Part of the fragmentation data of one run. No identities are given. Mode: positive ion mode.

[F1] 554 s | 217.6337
> [210.918 9]
> [206.127 29]
> [197.121 100]
> [186.119 13]
> [177.949 9]
> [177.122 8]
> [169.994 9]
> [151.977 11]
> [150.136 10]
> [149.013 19]
> [134.965 11]
> [131.004 22]
> [122.981 10]
> [109.104 9]
> [97.067 13]
> [95.086 8]
> [93.067 13]

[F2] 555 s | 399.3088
> [399.311 100]
> [389.250 3]
> [388.714 3]
> [376.753 3]
> [374.013 2]
> [351.186 5]
> [341.185 2]
> [338.945 2]
> [337.204 5]
> [318.015 3]
> [307.009 2]
> [306.897 3]
> [257.164 3]
> [253.105 2]
> [217.198 3]
> [209.127 2]
> [183.041 2]
> [174.991 3]
> [161.129 3]
> [135.002 2]
> [109.021 3]
> [99.084 3]

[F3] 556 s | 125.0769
> [117.955 100]
> [116.965 97]
> [96.056 44]
> [96.043 44]
> [93.021 75]
> [84.958 59]
> [78.031 72]

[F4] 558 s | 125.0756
> [115.962 25]
> [84.957 100]
> [79.052 42]

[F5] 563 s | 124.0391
> [124.040 100]
> [113.965 3]

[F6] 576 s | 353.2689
> [353.268 100]
> [351.267 22]
> [350.761 8]
> [350.284 6]
> [349.656 6]
> [331.220 6]
> [329.150 12]
> [321.318 7]
> [311.183 10]
> [296.202 8]
> [281.146 7]
> [265.274 6]
> [263.232 7]
> [185.053 5]
> [185.011 6]
> [184.982 5]
> [184.076 7]
> [183.050 7]
> [168.027 5]
> [151.006 7]
> [110.113 9]
> [95.087 12]

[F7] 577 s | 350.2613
> [350.262 100]
> [332.222 12]
> [331.224 47]
> [313.278 13]
> [313.205 15]
> [313.169 10]
> [295.187 20]
> [247.006 9]
> [240.147 8]
> [231.143 19]
> [219.087 10]
> [182.998 8]
> [167.028 7]
> [149.011 18]
> [130.998 8]
> [125.067 8]
> [112.024 10]
> [109.104 8]
> [99.112 8]
> [90.976 8]
> [85.102 17]
> [83.082 8]

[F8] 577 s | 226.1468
> [221.151 12]
> [212.136 83]
> [203.825 10]
> [203.135 66]
> [201.971 9]
> [198.841 12]
> [194.129 29]
> [191.034 11]
> [186.953 13]
> [184.025 16]
> [167.004 9]
> [166.105 10]
> [156.971 9]
> [149.015 43]
> [142.998 10]
> [131.002 100]
> [128.959 8]
> [123.115 10]
> [97.100 13]
> [96.093 10]
> [95.085 9]
> [81.068 14]

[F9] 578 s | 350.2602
> [350.258 100]
> [331.287 4]
> [331.215 23]
> [314.211 4]
> [313.271 5]
> [313.209 27]
> [307.912 3]
> [296.193 6]
> [295.199 17]
> [268.972 3]
> [264.274 6]
> [260.139 3]
> [223.048 8]
> [212.134 4]
> [209.079 4]
> [184.071 4]
> [175.035 4]
> [149.014 6]
> [132.988 4]
> [131.000 8]
> [112.029 23]
> [83.087 3]

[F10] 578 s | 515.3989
> [515.400 20]
> [512.291 4]
> [387.243 12]
> [351.262 5]
> [350.763 29]
> [350.260 100]
> [331.221 14]
> [313.209 16]
> [296.218 3]
> [295.198 5]
> [231.146 16]
> [223.052 6]
> [149.015 4]
> [131.001 5]
> [112.029 7]

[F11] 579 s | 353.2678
> [353.268 100]
> [351.752 2]
> [351.264 13]
> [332.212 4]
> [331.217 5]
> [317.192 2]
> [313.207 2]
> [295.249 3]
> [295.195 3]
> [268.121 2]
> [265.263 2]
> [242.168 2]
> [199.004 2]
> [185.116 3]
> [184.073 5]
> [174.989 2]
> [150.013 2]
> [131.002 6]
> [124.993 2]
> [109.085 2]
> [95.082 2]
> [90.054 3]

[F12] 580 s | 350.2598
> [350.263 100]
> [348.256 8]
> [348.231 8]
> [332.221 14]
> [331.220 35]
> [329.823 9]
> [314.280 8]
> [314.182 7]
> [313.205 21]
> [295.196 15]
> [265.275 9]
> [233.152 8]
> [231.146 17]
> [228.154 9]
> [223.045 20]
> [149.013 21]
> [145.100 8]
> [131.000 12]
> [121.032 14]
> [112.030 13]
> [109.099 7]
> [81.069 7]

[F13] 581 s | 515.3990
> [515.398 21]
> [513.314 7]
> [472.394 5]
> [447.314 5]
> [405.260 7]
> [387.238 7]
> [387.201 5]
> [371.775 5]
> [363.173 7]
> [362.301 6]
> [352.276 6]
> [351.266 10]
> [350.752 19]
> [350.262 100]
> [331.219 20]
> [313.204 10]
> [295.199 10]
> [240.149 8]
> [231.146 21]
> [223.049 9]
> [142.024 10]
> [131.002 5]

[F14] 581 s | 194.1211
> [194.122 100]
> [172.973 7]
> [149.016 6]
> [145.965 7]
> [136.050 4]
> [135.044 17]
> [134.135 12]
> [134.070 6]
> [131.001 11]
> [124.088 5]
> [112.999 7]
> [112.987 7]
> [98.976 5]

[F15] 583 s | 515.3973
> [515.397 27]
> [513.342 11]
> [513.287 10]
> [491.239 7]
> [467.152 17]
> [382.951 8]
> [370.769 13]
> [359.257 7]
> [350.759 61]
> [350.413 8]
> [350.262 100]
> [331.218 24]
> [313.282 7]
> [313.204 8]
> [310.100 10]
> [308.172 8]
> [295.193 10]
> [284.042 7]
> [240.125 7]
> [231.143 26]
> [184.960 8]
> [142.025 7]

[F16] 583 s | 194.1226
> [194.120 100]
> [190.982 7]
> [169.958 8]
> [135.044 25]
> [130.999 13]
> [105.063 7]
> [85.094 7]

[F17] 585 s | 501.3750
> [501.376 100]
> [499.378 3]
> [499.343 3]
> [499.294 3]
> [498.364 3]
> [498.288 4]
> [485.345 3]
> [442.247 3]
> [402.843 3]
> [389.205 2]
> [376.310 3]
> [363.258 3]
> [355.249 3]
> [340.259 3]
> [290.706 3]
> [285.168 3]
> [284.178 3]
> [259.044 2]
> [158.964 3]
> [152.993 3]
> [147.984 3]
> [147.118 3]

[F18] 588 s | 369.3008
> [369.297 100]
> [367.272 16]
> [367.236 4]
> [367.136 5]
> [356.197 4]
> [354.318 6]
> [349.068 4]
> [339.227 4]
> [331.302 5]
> [329.245 5]
> [323.167 5]
> [321.901 4]
> [303.150 4]
> [294.250 4]
> [276.935 11]
> [264.271 5]
> [254.913 3]
> [253.104 5]
> [231.088 6]
> [217.039 4]
> [161.996 5]
> [155.007 5]

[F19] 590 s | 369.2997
> [369.299 100]
> [367.337 9]
> [367.286 4]
> [367.219 6]
> [367.188 6]
> [367.138 4]
> [349.150 4]
> [348.230 4]
> [346.918 8]
> [345.172 4]
> [333.255 4]
> [306.121 3]
> [278.032 5]
> [261.093 4]
> [258.236 5]
> [253.067 8]
> [193.195 3]
> [151.152 4]
> [147.011 5]
> [134.996 4]
> [133.099 3]
> [103.086 6]

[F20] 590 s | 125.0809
> [115.964 100]

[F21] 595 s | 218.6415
> [217.139 8]
> [217.106 41]
> [216.896 4]
> [216.135 7]
> [207.134 100]
> [203.122 8]
> [199.116 8]
> [198.126 11]
> [194.985 8]
> [178.159 8]
> [177.020 6]
> [176.977 7]
> [159.096 6]
> [149.015 22]
> [132.008 8]
> [131.001 6]
> [121.093 6]
> [111.124 9]
> [100.991 8]
> [98.975 15]
> [81.067 4]

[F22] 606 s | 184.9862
> [181.985 11]
> [181.121 13]
> [179.984 21]
> [178.992 27]
> [172.121 14]
> [166.989 20]
> [163.963 30]
> [161.969 100]
> [161.104 12]
> [159.009 11]
> [157.132 14]
> [145.950 12]
> [143.962 65]
> [143.000 23]
> [140.972 12]
> [139.990 18]
> [128.044 11]
> [127.973 14]
> [126.056 15]
> [119.981 16]
> [117.979 40]
> [84.957 14]

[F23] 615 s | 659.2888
> [659.287 100]
> [657.547 4]
> [657.330 1]
> [639.296 2]
> [638.321 1]
> [558.314 2]
> [541.406 1]
> [505.841 1]
> [502.381 2]
> [479.784 2]
> [372.268 1]
> [343.760 1]
> [340.284 1]
> [339.032 1]
> [335.193 1]
> [320.280 1]
> [300.294 2]
> [258.823 1]
> [255.220 2]
> [172.041 2]
> [137.105 2]
> [116.060 1]

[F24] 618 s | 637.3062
> [637.305 100]
> [583.246 2]
> [582.247 13]
> [581.243 39]
> [526.185 3]
> [525.179 9]
> [469.118 1]
> [393.088 11]
> [338.025 2]
> [337.025 13]
> [239.048 2]
> [147.117 3]

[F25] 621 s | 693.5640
> [693.562 100]
> [691.494 4]
> [691.375 4]
> [690.513 6]
> [690.471 2]
> [659.289 8]
> [637.313 2]
> [620.861 2]
> [582.243 3]
> [581.226 4]
> [434.147 2]
> [413.202 2]
> [375.229 2]
> [337.029 3]
> [299.268 2]
> [283.139 3]
> [259.993 2]
> [188.143 2]
> [177.071 3]
> [147.117 3]
> [123.119 3]
> [95.083 2]

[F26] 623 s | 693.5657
> [693.564 100]
> [691.568 3]
> [691.509 4]
> [674.186 3]
> [657.504 4]
> [650.408 2]
> [649.421 4]
> [603.162 3]
> [581.255 2]
> [559.061 2]
> [537.509 2]
> [536.534 2]
> [366.312 2]
> [365.303 4]
> [363.286 2]
> [353.266 2]
> [352.289 2]
> [351.291 3]
> [311.287 2]
> [304.012 2]
> [188.148 2]
> [123.042 2]

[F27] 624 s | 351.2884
> [351.288 100]
> [349.338 11]
> [349.273 17]
> [349.196 9]
> [344.105 5]
> [333.140 10]
> [324.292 7]
> [313.211 6]
> [312.191 5]
> [308.184 9]
> [266.258 9]
> [264.270 5]
> [235.029 9]
> [184.076 6]

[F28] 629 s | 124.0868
> [124.087 100]
> [116.972 4]

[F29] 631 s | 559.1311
> [559.131 100]
> [557.391 23]
> [544.471 7]
> [387.223 6]
> [385.782 8]
> [378.796 19]
> [378.289 37]
> [374.102 10]
> [373.137 7]
> [373.100 6]
> [372.104 7]
> [371.099 5]
> [357.073 8]
> [352.249 8]
> [298.095 5]
> [284.028 7]
> [245.160 14]
> [239.009 5]
> [225.065 8]
> [223.063 8]
> [131.005 8]
> [82.966 5]

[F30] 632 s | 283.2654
> [283.267 78]
> [266.265 69]
> [265.257 55]
> [255.173 37]
> [248.248 96]
> [213.185 100]
> [172.136 27]
> [171.141 39]
> [167.142 41]
> [160.942 45]
> [139.112 61]
> [135.115 51]
> [123.117 45]
> [113.135 59]
> [97.099 39]
> [97.062 27]
> [95.087 55]
> [88.076 51]
> [85.098 37]
> [81.069 55]

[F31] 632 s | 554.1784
> [482.381 8]
> [464.097 8]
> [415.293 11]
> [378.291 11]
> [373.104 26]
> [372.108 25]
> [371.103 100]
> [358.071 9]
> [357.067 8]
> [356.067 14]
> [355.072 37]
> [299.064 51]
> [297.077 11]
> [285.010 26]
> [282.226 10]
> [281.053 20]
> [267.000 20]
> [248.987 10]
> [245.158 9]
> [225.043 25]
> [223.064 55]
> [167.059 12]

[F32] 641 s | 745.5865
> [567.931 47]
> [567.438 58]
> [566.934 68]
> [566.432 100]
> [565.439 16]
> [564.934 16]
> [507.276 28]
> [433.252 23]
> [415.237 21]
> [389.281 13]
> [388.277 20]
> [387.776 19]
> [387.278 26]
> [384.307 24]
> [383.305 67]
> [382.302 90]
> [381.300 53]
> [342.313 15]
> [341.306 44]
> [267.274 21]
> [254.149 15]
> [241.024 25]

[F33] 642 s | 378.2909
> [378.288 100]
> [359.316 17]
> [359.246 30]
> [356.789 9]
> [342.314 14]
> [341.308 34]
> [341.236 24]
> [323.226 15]
> [297.676 10]
> [268.280 14]
> [267.270 18]
> [257.150 6]
> [245.157 22]
> [223.044 17]
> [200.997 6]
> [177.022 8]
> [167.017 6]
> [149.011 12]
> [131.001 10]
> [112.027 14]
> [85.092 7]
> [81.072 9]

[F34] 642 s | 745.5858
> [568.434 21]
> [567.935 27]
> [567.434 100]
> [566.933 98]
> [566.428 92]
> [565.433 16]
> [564.935 22]
> [507.284 22]
> [489.275 17]
> [435.247 16]
> [434.244 11]
> [433.247 35]
> [388.278 28]
> [387.780 27]
> [387.276 60]
> [383.300 67]
> [382.303 92]
> [381.299 37]
> [342.310 13]
> [341.304 17]
> [267.268 26]
> [237.120 14]

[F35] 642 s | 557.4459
> [557.451 32]
> [555.426 7]
> [555.376 5]
> [555.334 4]
> [447.148 4]
> [415.275 10]
> [379.813 4]
> [379.293 19]
> [378.793 52]
> [378.292 100]
> [378.200 4]
> [359.247 8]
> [341.243 7]
> [324.233 6]
> [323.225 9]
> [284.999 3]
> [245.160 8]
> [223.059 7]
> [208.143 4]
> [167.025 5]
> [131.002 6]
> [112.028 4]

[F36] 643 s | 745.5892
> [568.434 16]
> [567.943 32]
> [567.431 67]
> [566.933 76]
> [566.435 100]
> [564.938 18]
> [507.291 19]
> [489.275 18]
> [433.245 29]
> [415.240 16]
> [388.274 44]
> [387.783 18]
> [387.280 52]
> [384.317 14]
> [383.304 45]
> [382.303 71]
> [381.299 29]
> [359.314 24]
> [342.311 19]
> [341.306 38]
> [267.271 20]
> [184.073 13]

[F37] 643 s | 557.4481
> [557.445 28]
> [555.397 8]
> [554.430 4]
> [487.407 5]
> [419.356 4]
> [416.276 4]
> [399.307 4]
> [379.294 6]
> [378.800 31]
> [378.291 100]
> [377.389 4]
> [371.099 5]
> [342.236 6]
> [341.242 7]
> [333.279 4]
> [323.227 8]
> [245.161 25]
> [227.032 4]
> [179.113 4]
> [122.095 4]
> [113.090 4]
> [109.101 4]

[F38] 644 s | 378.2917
> [378.291 100]
> [369.122 5]
> [359.316 3]
> [359.249 5]
> [342.308 4]
> [341.313 7]
> [341.264 4]
> [341.239 6]
> [339.183 3]
> [333.182 3]
> [323.225 5]
> [321.207 4]
> [267.272 5]
> [267.241 3]
> [223.050 6]
> [217.144 3]
> [184.075 3]
> [149.012 6]
> [131.003 5]
> [125.131 4]
> [112.029 8]
> [95.085 3]

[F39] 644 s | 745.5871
> [567.933 46]
> [567.436 40]
> [566.931 93]
> [566.432 100]
> [565.418 13]
> [507.281 23]
> [433.248 29]
> [389.778 14]
> [388.774 13]
> [388.275 25]
> [387.774 18]
> [387.278 32]
> [383.306 61]
> [382.303 54]
> [381.299 26]
> [359.311 14]
> [341.303 43]
> [285.281 13]
> [267.266 23]
> [241.022 16]
> [184.075 13]
> [123.113 17]

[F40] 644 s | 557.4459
> [557.451 41]
> [554.520 6]
> [539.435 6]
> [416.267 7]
> [415.276 13]
> [387.795 8]
> [379.300 12]
> [378.793 53]
> [378.291 100]
> [377.264 6]
> [359.244 10]
> [342.241 8]
> [341.245 15]
> [323.230 10]
> [300.064 8]
> [299.060 6]
> [293.247 5]
> [261.908 5]
> [245.162 32]
> [215.062 5]
> [181.136 5]
> [89.878 6]

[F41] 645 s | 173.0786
> [173.081 100]
> [155.969 5]
> [150.015 9]
> [105.940 7]
> [104.069 11]
> [93.977 14]

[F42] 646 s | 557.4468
> [557.447 35]
> [555.405 31]
> [554.504 9]
> [553.875 10]
> [511.616 8]
> [463.379 9]
> [454.267 9]
> [442.131 9]
> [425.267 8]
> [385.231 8]
> [378.799 22]
> [378.289 100]
> [360.251 9]
> [359.246 17]
> [356.074 11]
> [323.232 16]
> [297.087 8]
> [267.996 9]
> [252.274 9]
> [247.158 9]
> [233.131 10]
> [149.130 14]

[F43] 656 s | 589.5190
> [589.518 100]
> [587.490 21]
> [587.430 5]
> [587.294 5]
> [586.428 5]
> [571.502 9]
> [465.250 5]
> [451.360 5]
> [425.760 5]
> [415.167 6]
> [335.297 6]
> [334.325 5]
> [307.280 6]
> [291.244 8]
> [287.233 6]
> [279.227 14]
> [250.077 5]
> [222.111 6]
> [151.114 6]
> [135.115 8]
> [123.114 6]
> [116.841 5]

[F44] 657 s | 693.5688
> [693.566 100]
> [691.502 5]
> [691.447 7]
> [690.545 5]
> [690.443 4]
> [654.473 3]
> [647.375 3]
> [634.220 4]
> [618.486 3]
> [551.519 6]
> [532.233 4]
> [423.046 3]
> [397.280 5]
> [379.286 3]
> [353.276 3]
> [345.280 3]
> [341.880 4]
> [329.233 3]
> [299.258 6]
> [242.032 3]
> [186.078 3]
> [184.071 3]

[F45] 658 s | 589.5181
> [589.521 100]
> [587.549 11]
> [587.511 16]
> [587.461 14]
> [587.416 43]
> [572.499 12]
> [567.320 15]
> [557.463 12]
> [507.055 11]
> [467.016 11]
> [442.309 11]
> [419.402 15]
> [391.361 16]
> [352.193 16]
> [337.139 11]
> [327.322 12]
> [277.227 12]
> [237.234 18]
> [221.064 12]
> [149.119 12]
> [137.131 11]
> [86.096 11]

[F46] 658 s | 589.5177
> [589.519 100]
> [587.513 10]
> [587.443 11]
> [587.426 9]
> [583.024 5]
> [575.464 4]
> [571.512 5]
> [551.288 4]
> [522.966 5]
> [463.378 6]
> [459.853 5]
> [433.747 6]
> [429.391 4]
> [411.355 5]
> [353.268 5]
> [331.271 5]
> [317.001 5]
> [284.339 4]
> [245.051 5]
> [145.099 4]
> [135.118 5]
> [97.101 5]

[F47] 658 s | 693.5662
> [693.571 100]
> [691.878 4]
> [691.516 5]
> [691.441 3]
> [690.682 3]
> [588.515 3]
> [551.507 7]
> [513.835 3]
> [448.494 4]
> [439.294 3]
> [427.279 3]
> [365.102 4]
> [327.160 3]
> [303.092 4]
> [302.809 3]
> [297.010 3]
> [283.285 3]
> [264.247 4]
> [186.073 5]
> [185.076 3]
> [184.074 6]
> [131.090 3]

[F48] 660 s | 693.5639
> [693.561 100]
> [691.814 3]
> [691.619 4]
> [691.570 5]
> [691.433 4]
> [659.495 3]
> [551.500 6]
> [550.513 4]
> [549.481 3]
> [489.434 3]
> [388.931 4]
> [353.265 6]
> [337.268 4]
> [309.207 3]
> [268.960 3]
> [264.033 4]
> [238.946 3]
> [204.076 4]
> [199.147 3]
> [168.070 4]
> [126.049 3]
> [118.095 3]

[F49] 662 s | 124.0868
> [124.086 100]
> [124.039 72]
> [123.092 23]
> [123.056 4]

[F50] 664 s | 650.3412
> [650.347 100]
> [648.477 45]
> [648.423 39]
> [647.481 25]
> [647.438 50]
> [618.729 15]
> [519.484 15]
> [366.146 70]
> [305.247 18]
> [285.243 24]
> [280.992 30]
> [279.008 42]
> [265.276 18]
> [264.260 25]
> [229.224 15]
> [229.199 15]
> [204.089 19]
> [202.994 18]
> [186.082 64]
> [171.989 20]
> [144.068 38]
> [138.056 21]

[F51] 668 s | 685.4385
> [685.442 100]
> [683.565 10]
> [683.480 14]
> [682.621 7]
> [584.487 9]
> [574.529 7]
> [521.511 7]
> [502.811 9]
> [454.307 7]
> [344.996 6]
> [331.288 7]
> [314.281 7]
> [313.278 12]
> [304.891 7]
> [227.987 6]
> [204.088 13]
> [186.072 6]
> [184.075 14]
> [164.008 9]
> [144.061 8]
> [138.057 7]
> [77.015 8]

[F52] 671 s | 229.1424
> [229.143 100]
> [214.095 11]
> [211.133 8]
> [190.007 11]
> [187.987 7]
> [186.956 10]
> [184.893 8]
> [163.966 8]
> [150.112 12]
> [145.921 12]
> [133.986 11]
> [126.051 8]
> [119.978 8]
> [115.965 11]

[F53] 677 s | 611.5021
> [611.505 100]
> [609.667 12]
> [609.511 30]
> [609.412 21]
> [609.327 36]
> [608.453 13]
> [596.528 13]
> [501.461 11]
> [455.896 11]
> [369.356 12]
> [329.248 12]
> [325.182 11]
> [284.275 17]
> [263.238 13]
> [255.161 12]
> [250.045 15]
> [221.115 11]
> [203.128 10]
> [149.132 12]
> [132.099 10]
> [109.101 13]
> [101.067 11]

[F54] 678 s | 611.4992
> [611.501 100]
> [609.345 40]
> [608.453 6]
> [608.376 7]
> [597.517 11]
> [593.189 8]
> [567.344 8]
> [523.085 6]
> [344.289 6]
> [331.267 10]
> [331.234 7]
> [330.254 8]
> [329.237 7]
> [329.154 6]
> [309.230 8]
> [300.145 6]
> [264.214 6]
> [264.057 6]
> [184.879 6]
> [184.074 8]
> [123.121 6]
> [75.040 6]

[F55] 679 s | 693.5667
> [693.568 100]
> [691.452 6]
> [690.557 5]
> [666.467 2]
> [551.507 3]
> [550.519 2]
> [399.921 2]
> [373.276 5]
> [367.320 2]
> [363.168 2]
> [356.275 3]
> [355.262 5]
> [351.286 3]
> [339.122 2]
> [338.251 2]
> [283.005 2]
> [259.105 2]
> [186.072 2]
> [159.042 2]
> [132.106 2]
> [127.143 2]
> [115.035 2]

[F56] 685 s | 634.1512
> [634.149 100]
> [632.536 8]
> [631.535 8]
> [631.475 5]
> [630.495 5]
> [597.414 7]
> [480.722 5]
> [448.116 7]
> [446.127 5]
> [374.088 5]
> [373.101 9]
> [372.102 12]
> [362.029 7]
> [359.073 7]
> [357.070 6]
> [355.071 6]
> [300.064 6]
> [286.009 5]
> [227.044 6]
> [225.044 9]
> [223.063 9]
> [99.083 5]

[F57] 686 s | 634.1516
> [634.146 100]
> [632.441 9]
> [587.119 5]
> [423.314 8]
> [374.101 8]
> [373.096 13]
> [371.111 9]
> [358.070 16]
> [357.698 6]
> [357.065 9]
> [356.072 10]
> [337.179 6]
> [330.249 6]
> [302.063 8]
> [301.062 9]
> [247.251 6]
> [225.058 17]
> [223.078 5]
> [208.035 9]
> [207.033 9]
> [149.048 9]
> [147.116 8]

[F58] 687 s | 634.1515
> [634.150 100]
> [631.539 11]
> [631.506 7]
> [631.397 7]
> [448.115 10]
> [447.136 10]
> [407.303 7]
> [397.844 7]
> [375.103 7]
> [373.091 19]
> [372.102 8]
> [358.076 7]
> [326.994 7]
> [287.016 8]
> [251.000 7]
> [227.043 8]
> [225.060 12]
> [221.242 8]
> [201.160 7]
> [153.133 7]
> [126.138 6]
> [97.094 8]

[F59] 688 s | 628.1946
> [625.478 6]
> [446.126 7]
> [445.122 29]
> [373.090 12]
> [372.102 20]
> [371.103 100]
> [359.036 12]
> [357.070 8]
> [356.070 15]
> [355.068 30]
> [341.027 6]
> [300.059 8]
> [299.065 31]
> [298.080 6]
> [297.085 11]
> [285.012 12]
> [281.055 15]
> [267.996 7]
> [267.000 8]
> [225.050 11]
> [224.061 9]
> [223.065 32]

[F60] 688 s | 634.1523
> [634.145 100]
> [632.443 20]
> [631.545 17]
> [631.480 14]
> [627.369 12]
> [618.555 15]
> [574.291 12]
> [571.524 17]
> [448.117 16]
> [373.100 12]
> [372.107 27]
> [358.067 21]
> [355.172 16]
> [339.185 11]
> [335.159 15]
> [304.954 11]
> [295.120 12]
> [290.176 12]
> [286.013 24]
> [240.102 10]
> [227.043 18]
> [225.067 13]

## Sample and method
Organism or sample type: Mus musculus
Acquired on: maXis
Time: 11 months
Genotype: Iga knockout
Health: obese no IgA
Method: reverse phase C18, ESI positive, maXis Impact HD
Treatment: high-fat diet
Strain: C57Bl/6
Antibiotics: none
Extract: ethanol-water (9:1)
Material: feces
Data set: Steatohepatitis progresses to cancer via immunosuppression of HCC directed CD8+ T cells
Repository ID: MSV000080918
